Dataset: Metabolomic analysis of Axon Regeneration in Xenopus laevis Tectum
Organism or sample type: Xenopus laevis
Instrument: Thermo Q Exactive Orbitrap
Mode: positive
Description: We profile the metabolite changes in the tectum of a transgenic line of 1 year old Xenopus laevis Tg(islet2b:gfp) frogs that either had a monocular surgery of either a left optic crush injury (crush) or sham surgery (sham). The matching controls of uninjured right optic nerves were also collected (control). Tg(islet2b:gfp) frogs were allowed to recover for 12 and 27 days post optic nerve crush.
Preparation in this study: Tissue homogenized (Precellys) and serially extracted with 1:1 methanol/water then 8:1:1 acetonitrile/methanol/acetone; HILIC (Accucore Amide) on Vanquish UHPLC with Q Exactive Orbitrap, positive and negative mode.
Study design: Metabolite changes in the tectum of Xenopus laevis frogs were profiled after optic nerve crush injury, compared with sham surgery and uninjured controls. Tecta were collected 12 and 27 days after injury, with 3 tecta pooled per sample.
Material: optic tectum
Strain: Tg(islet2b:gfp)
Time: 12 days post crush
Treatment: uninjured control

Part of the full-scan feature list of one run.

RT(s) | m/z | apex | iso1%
32 | 462.2964 | 1.5e5 | 33
32 | 270.3146 | 1.5e5 | -
32 | 523.3209 | 1.5e5 | -
32 | 205.1905 | 1.5e5 | -
32 | 410.1854 | 1.5e5 | -
32 | 158.1536 | 1.5e5 | -
32 | 91.0544 | 1.4e5 | -
32 | 719.3508 | 1.4e5 | -
32 | 188.1640 | 1.4e5 | -
32 | 222.1694 | 1.4e5 | -
32 | 268.2109 | 1.4e5 | -
32 | 127.1228 | 1.4e5 | -
32 | 581.3639 | 1.3e5 | 41
32 | 312.3615 | 1.3e5 | -
32 | 434.2654 | 1.3e5 | -
32 | 258.2782 | 1.3e5 | -
32 | 148.1328 | 1.3e5 | -
32 | 387.0858 | 1.2e5 | -
32 | 400.3045 | 1.2e5 | -
32 | 156.0417 | 1.2e5 | -
32 | 140.0679 | 1.2e5 | -
32 | 122.0964 | 1.1e5 | -
32 | 136.1118 | 1.1e5 | -
32 | 752.5131 | 1.1e5 | -
32 | 144.1380 | 1.1e5 | -
32 | 363.1403 | 1.1e5 | -
32 | 254.2834 | 1.1e5 | -
32 | 407.1666 | 1.1e5 | -
32 | 285.2892 | 1.1e5 | -
32 | 729.4160 | 1.1e5 | -
32 | 347.1665 | 1.1e5 | -
32 | 172.1691 | 1.0e5 | -
32 | 148.0965 | 1.0e5 | -
32 | 615.3248 | 1.0e5 | 34
32 | 499.2204 | 1.0e5 | -
32 | 202.1796 | 1.0e5 | -
32 | 165.1382 | 1.0e5 | -
32 | 155.1538 | 1.0e5 | -
32 | 405.2598 | 1.0e5 | -
32 | 709.4903 | 1.0e5 | 31
32 | 386.2370 | 1.0e5 | -
32 | 405.0519 | 1.0e5 | -
32 | 451.1925 | 1.0e5 | -
32 | 598.3415 | 9.9e4 | -
32 | 425.2857 | 9.8e4 | -
32 | 169.1695 | 9.7e4 | -
32 | 474.2898 | 9.6e4 | -
33 | 106.0864 | 9.7e4 | -
38 | 86.0967 | 1.0e6 | -
44 | 167.1538 | 1.2e6 | 10
44 | 217.1040 | 5.4e5 | -
44 | 203.1749 | 3.9e5 | -
44 | 132.1017 | 3.1e5 | -
44 | 116.1070 | 2.8e5 | -
44 | 144.9818 | 1.9e5 | -
44 | 215.1248 | 1.4e5 | -
44 | 147.1205 | 1.3e5 | -
44 | 233.0779 | 1.2e5 | -
44 | 153.1382 | 1.2e5 | -
44 | 155.1441 | 1.2e5 | -
44 | 195.1222 | 1.2e5 | -
44 | 141.1383 | 9.6e4 | -
45 | 279.0924 | 1.4e6 | 21
45 | 205.0788 | 1.2e6 | -
45 | 113.1073 | 1.1e6 | 7
45 | 352.1811 | 1.0e6 | 24
45 | 344.2266 | 8.0e5 | 13
45 | 305.1560 | 7.8e5 | 11
45 | 360.3611 | 7.5e5 | 23
45 | 388.2526 | 7.3e5 | 15
45 | 300.3250 | 6.9e5 | 21
45 | 79.9901 | 6.6e5 | -
45 | 88.1124 | 6.5e5 | -
45 | 300.2006 | 6.0e5 | 9
45 | 432.2788 | 5.9e5 | 17
45 | 261.1300 | 5.5e5 | 11
45 | 324.1500 | 5.5e5 | 22
45 | 349.1820 | 5.0e5 | 11
45 | 318.2911 | 4.9e5 | 23
45 | 365.1560 | 4.8e5 | 13
45 | 610.3694 | 4.7e5 | 37
45 | 263.0880 | 4.7e5 | 15
45 | 566.3433 | 4.7e5 | -
45 | 576.4084 | 4.6e5 | 33
45 | 282.3146 | 4.6e5 | 20
45 | 118.1226 | 4.4e5 | -
45 | 409.1820 | 4.2e5 | 17
45 | 353.1440 | 4.1e5 | 24
45 | 620.4345 | 4.0e5 | 33
45 | 453.2080 | 4.0e5 | 20
45 | 346.3092 | 4.0e5 | 22
45 | 654.3953 | 3.9e5 | 35
45 | 522.3173 | 3.8e5 | 24
45 | 233.2005 | 3.7e5 | 14
45 | 256.1745 | 3.6e5 | 12
45 | 273.1663 | 3.5e5 | 14
45 | 488.3562 | 3.4e5 | 39
45 | 393.2080 | 3.4e5 | 15
45 | 139.1226 | 3.3e5 | -
45 | 125.1071 | 3.3e5 | -
45 | 321.1299 | 3.3e5 | 20
45 | 698.4215 | 3.3e5 | -
45 | 118.0862 | 3.2e5 | -
45 | 476.3048 | 3.2e5 | 27
45 | 328.2317 | 3.1e5 | 14
45 | 497.2341 | 2.9e5 | 19
45 | 444.3302 | 2.6e5 | 21
45 | 520.3309 | 2.5e5 | 19
45 | 326.3769 | 2.5e5 | 15
45 | 337.1451 | 2.4e5 | 15
45 | 664.4606 | 2.4e5 | 43
45 | 240.1797 | 2.4e5 | -
45 | 437.2342 | 2.2e5 | 16
45 | 277.1040 | 2.1e5 | -
45 | 472.3615 | 2.1e5 | 22
45 | 541.2603 | 2.1e5 | -
45 | 478.2912 | 2.1e5 | 20
45 | 460.2675 | 2.0e5 | -
45 | 119.1178 | 1.9e5 | -
45 | 533.3858 | 1.8e5 | -
45 | 527.2727 | 1.8e5 | 23
45 | 641.3639 | 1.8e5 | 46
45 | 228.2679 | 1.8e5 | 20
45 | 493.3118 | 1.7e5 | 47
45 | 631.2989 | 1.7e5 | 48
45 | 587.2729 | 1.7e5 | 32
45 | 372.2578 | 1.6e5 | 20
45 | 87.0920 | 1.6e5 | -
45 | 585.2864 | 1.6e5 | -
45 | 318.2781 | 1.6e5 | 23
45 | 553.3117 | 1.6e5 | 22
45 | 212.1486 | 1.6e5 | -
45 | 597.3379 | 1.5e5 | 33
45 | 708.4866 | 1.5e5 | 52
45 | 277.1131 | 1.5e5 | 28
45 | 130.1588 | 1.5e5 | -
45 | 564.3569 | 1.5e5 | -
45 | 314.3041 | 1.5e5 | -
45 | 537.3379 | 1.5e5 | 19
45 | 111.0917 | 1.5e5 | -
45 | 296.2938 | 1.5e5 | -
45 | 481.2601 | 1.4e5 | 18
45 | 313.1974 | 1.4e5 | -
45 | 299.1201 | 1.4e5 | -
45 | 516.3877 | 1.4e5 | 19
45 | 742.4474 | 1.4e5 | 48
45 | 786.4737 | 1.4e5 | 36
45 | 509.2858 | 1.4e5 | 34
45 | 208.1173 | 1.3e5 | -
45 | 308.2420 | 1.3e5 | 17
45 | 296.2421 | 1.3e5 | -
45 | 336.2731 | 1.3e5 | -
45 | 374.3403 | 1.3e5 | -
45 | 483.1638 | 1.2e5 | -
45 | 348.3249 | 1.2e5 | 30
45 | 366.2908 | 1.2e5 | -
45 | 312.2885 | 1.2e5 | -
45 | 543.2468 | 1.2e5 | -
45 | 132.0029 | 1.2e5 | -
45 | 675.3250 | 1.1e5 | 44
45 | 313.3201 | 1.1e5 | -
45 | 571.2988 | 1.1e5 | 27
45 | 483.2468 | 1.1e5 | 31
45 | 123.0789 | 1.1e5 | -
45 | 270.2783 | 1.0e5 | -
45 | 338.2595 | 1.0e5 | -
45 | 449.2858 | 1.0e5 | -
45 | 550.3485 | 1.0e5 | 30
45 | 342.3355 | 1.0e5 | -
45 | 462.2963 | 9.9e4 | -
45 | 719.3510 | 9.9e4 | -
45 | 506.3225 | 9.9e4 | 54
45 | 371.0909 | 9.6e4 | 41
45 | 285.3270 | 9.4e4 | -
51 | 261.1301 | 9.7e5 | 11
51 | 344.2268 | 8.4e5 | 15
51 | 217.1041 | 7.1e5 | -
51 | 132.1017 | 5.0e5 | -
51 | 116.1070 | 4.6e5 | -
51 | 256.1747 | 4.6e5 | -
51 | 277.1041 | 4.4e5 | -
51 | 125.1072 | 3.2e5 | -
51 | 139.1227 | 3.2e5 | -
51 | 273.1665 | 2.8e5 | -
51 | 212.1487 | 2.4e5 | -
51 | 444.3302 | 2.2e5 | -
51 | 141.1383 | 2.1e5 | -
51 | 155.1441 | 2.0e5 | -
51 | 111.0917 | 1.9e5 | -
51 | 195.1223 | 1.8e5 | -
51 | 708.4869 | 1.8e5 | 39
51 | 233.0780 | 1.7e5 | -
51 | 256.2627 | 1.7e5 | -
51 | 239.1483 | 1.5e5 | -
51 | 220.0898 | 1.2e5 | -
51 | 140.0679 | 1.1e5 | -
51 | 271.2737 | 1.1e5 | -
51 | 302.2834 | 1.1e5 | -
51 | 303.1406 | 1.1e5 | -
51 | 114.1278 | 9.7e4 | -
51 | 258.2783 | 9.5e4 | -
53 | 300.3252 | 1.4e6 | 23
53 | 460.2679 | 1.4e6 | 25
53 | 360.3613 | 1.3e6 | 27
53 | 432.2368 | 1.3e6 | 23
53 | 305.1561 | 1.3e6 | 15
53 | 282.3148 | 1.1e6 | 20
53 | 409.1822 | 1.1e6 | 15
53 | 87.1002 | 1.0e6 | -
53 | 365.1562 | 9.9e5 | 14
53 | 299.1203 | 9.9e5 | 16
53 | 203.1750 | 9.0e5 | -
53 | 263.0881 | 9.0e5 | 16
53 | 388.2528 | 8.9e5 | 16
53 | 349.1822 | 8.8e5 | 13
53 | 453.2083 | 8.4e5 | 26
53 | 95.0607 | 8.1e5 | -
53 | 321.1301 | 7.7e5 | 14
53 | 118.1226 | 7.7e5 | -
53 | 353.1442 | 7.4e5 | 25
53 | 233.2006 | 7.4e5 | 13
53 | 318.2912 | 7.3e5 | 20
53 | 432.2792 | 7.3e5 | 15
53 | 300.2008 | 7.1e5 | 9
53 | 81.0452 | 6.9e5 | -
53 | 497.2344 | 6.8e5 | 24
53 | 346.3094 | 6.7e5 | 26
53 | 532.3826 | 6.5e5 | 27
53 | 393.2082 | 6.2e5 | 20
53 | 576.4087 | 6.1e5 | 27
53 | 438.3776 | 6.0e5 | 25
53 | 453.1660 | 5.9e5 | 20
53 | 123.0790 | 5.8e5 | -
53 | 398.2403 | 5.6e5 | 21
53 | 476.3052 | 5.5e5 | 20
53 | 399.2495 | 5.4e5 | 23
53 | 541.2607 | 5.3e5 | 24
53 | 610.3698 | 5.2e5 | 29
53 | 443.3330 | 5.1e5 | 19
53 | 479.3579 | 5.0e5 | 40
53 | 488.3564 | 4.9e5 | 32
53 | 437.2344 | 4.8e5 | 19
53 | 144.9818 | 4.6e5 | -
53 | 597.3382 | 4.6e5 | 23
53 | 437.1922 | 4.5e5 | 27
53 | 118.0863 | 4.4e5 | -
53 | 493.3121 | 4.4e5 | 22
53 | 132.0030 | 4.4e5 | -
53 | 119.1179 | 4.3e5 | -
53 | 394.3516 | 4.2e5 | 26
53 | 620.4348 | 4.2e5 | 50
53 | 483.1639 | 4.1e5 | 30
53 | 566.3437 | 4.0e5 | 30
53 | 326.3771 | 4.0e5 | 17
53 | 553.3121 | 4.0e5 | 28
53 | 277.1133 | 3.9e5 | -
53 | 631.2992 | 3.7e5 | 33
53 | 654.3958 | 3.7e5 | 40
53 | 208.1175 | 3.7e5 | -
53 | 424.3619 | 3.6e5 | 24
53 | 537.3382 | 3.6e5 | -
53 | 522.3177 | 3.6e5 | 35
53 | 481.2605 | 3.6e5 | 22
53 | 429.3175 | 3.5e5 | 23
53 | 520.3312 | 3.4e5 | 19
53 | 415.3017 | 3.4e5 | 24
53 | 348.3250 | 3.4e5 | -
53 | 228.2680 | 3.3e5 | -
53 | 516.2940 | 3.3e5 | 27
53 | 585.2867 | 3.3e5 | 32
53 | 641.3644 | 3.3e5 | 41
53 | 314.3043 | 3.2e5 | -
53 | 100.1123 | 3.2e5 | -
53 | 219.0945 | 3.2e5 | -
53 | 452.3206 | 3.2e5 | 21
53 | 296.2939 | 3.2e5 | -
53 | 527.2731 | 3.2e5 | 27
53 | 698.4220 | 3.1e5 | 39
53 | 410.3463 | 3.1e5 | 33
53 | 509.2861 | 3.1e5 | -
53 | 587.2731 | 3.1e5 | 39
53 | 708.5093 | 3.0e5 | 41
53 | 318.2782 | 2.9e5 | 27
53 | 312.2887 | 2.9e5 | -
53 | 543.2472 | 2.9e5 | -
53 | 518.3094 | 2.9e5 | 32
53 | 81.9883 | 2.8e5 | -
53 | 461.3472 | 2.8e5 | -
53 | 659.5814 | 2.8e5 | -
53 | 477.3421 | 2.8e5 | -
53 | 664.4610 | 2.8e5 | 37
53 | 396.3308 | 2.8e5 | -
53 | 449.2860 | 2.7e5 | -
53 | 179.0633 | 2.7e5 | -
53 | 483.2470 | 2.7e5 | 20
53 | 342.3357 | 2.6e5 | -
53 | 685.3905 | 2.6e5 | 38
53 | 680.4783 | 2.6e5 | 35
53 | 121.0162 | 2.6e5 | -
53 | 399.3069 | 2.6e5 | -
53 | 675.3253 | 2.5e5 | 34
53 | 270.2784 | 2.5e5 | -
53 | 147.1206 | 2.5e5 | -
53 | 571.2991 | 2.5e5 | -
53 | 153.1383 | 2.5e5 | -
53 | 380.3358 | 2.5e5 | 24
53 | 581.3642 | 2.4e5 | -
53 | 101.1076 | 2.4e5 | -
53 | 525.2867 | 2.4e5 | -
53 | 629.3129 | 2.4e5 | -
53 | 366.3203 | 2.3e5 | -
53 | 313.3203 | 2.3e5 | -
53 | 401.2862 | 2.3e5 | -
53 | 564.3573 | 2.3e5 | 7
53 | 478.2916 | 2.3e5 | -
53 | 429.3713 | 2.2e5 | -
53 | 366.2911 | 2.2e5 | -
53 | 337.1453 | 2.2e5 | -
53 | 146.0185 | 2.1e5 | -
53 | 615.3253 | 2.1e5 | 37
53 | 414.2140 | 2.1e5 | -
53 | 146.9800 | 2.1e5 | -
53 | 457.2758 | 2.1e5 | -
53 | 719.3513 | 2.0e5 | -
53 | 242.2835 | 2.0e5 | -
53 | 87.0921 | 2.0e5 | -
53 | 449.3472 | 1.9e5 | 33
53 | 160.1329 | 1.9e5 | -
53 | 625.3904 | 1.9e5 | -
53 | 330.3145 | 1.8e5 | -
53 | 371.2757 | 1.8e5 | -
53 | 742.4481 | 1.8e5 | 44
53 | 503.3329 | 1.8e5 | -
53 | 444.3071 | 1.8e5 | -
53 | 374.3406 | 1.7e5 | -
53 | 305.1672 | 1.7e5 | -
53 | 729.4169 | 1.7e5 | -
53 | 188.1641 | 1.7e5 | -
53 | 338.2598 | 1.6e5 | -
53 | 547.3591 | 1.6e5 | -
53 | 285.2892 | 1.6e5 | -
53 | 368.4241 | 1.6e5 | -
53 | 285.3273 | 1.6e5 | -
53 | 526.3571 | 1.6e5 | -
53 | 673.3391 | 1.5e5 | -
53 | 431.2758 | 1.5e5 | -
53 | 376.2579 | 1.5e5 | -
53 | 108.0809 | 1.5e5 | -
53 | 279.0833 | 1.5e5 | -
53 | 90.9770 | 1.5e5 | -
53 | 459.3069 | 1.5e5 | -
53 | 371.0911 | 1.4e5 | -
53 | 150.1274 | 1.4e5 | -
53 | 569.3129 | 1.4e5 | -
53 | 340.3201 | 1.4e5 | -
53 | 352.3047 | 1.4e5 | -
53 | 717.3648 | 1.3e5 | -
53 | 385.2912 | 1.3e5 | -
53 | 121.9743 | 1.3e5 | -
53 | 455.3756 | 1.3e5 | -
53 | 342.1009 | 1.3e5 | -
53 | 659.3511 | 1.3e5 | -
53 | 489.3173 | 1.3e5 | -
53 | 499.2209 | 1.3e5 | -
53 | 540.3728 | 1.3e5 | -
53 | 591.3853 | 1.3e5 | -
53 | 129.1385 | 1.3e5 | -
53 | 174.1485 | 1.3e5 | -
53 | 475.3017 | 1.2e5 | -
53 | 519.3277 | 1.2e5 | -
53 | 281.1097 | 1.2e5 | -
53 | 608.3832 | 1.2e5 | -
53 | 752.5132 | 1.2e5 | -
53 | 415.2101 | 1.2e5 | -
53 | 91.0544 | 1.2e5 | -
53 | 94.0655 | 1.2e5 | -
53 | 407.1666 | 1.2e5 | -
53 | 576.3302 | 1.2e5 | -
53 | 786.4744 | 1.2e5 | -
53 | 469.3917 | 1.2e5 | -
53 | 283.1255 | 1.2e5 | -
53 | 308.0269 | 1.1e5 | -
53 | 540.4453 | 1.1e5 | -
53 | 164.0397 | 1.1e5 | -
53 | 527.3099 | 1.1e5 | -
53 | 347.1666 | 1.1e5 | -
53 | 408.3672 | 1.1e5 | -
53 | 106.0864 | 1.1e5 | -
53 | 603.3207 | 1.1e5 | -
53 | 265.0786 | 1.1e5 | -
53 | 297.1048 | 1.1e5 | -
53 | 405.2599 | 1.1e5 | -
53 | 391.1924 | 1.1e5 | -
53 | 268.2110 | 1.1e5 | -
53 | 422.3827 | 1.1e5 | -
53 | 158.1536 | 1.0e5 | -
53 | 387.0859 | 1.0e5 | -
53 | 773.4428 | 1.0e5 | -
53 | 277.0820 | 1.0e5 | -
53 | 577.3695 | 1.0e5 | -
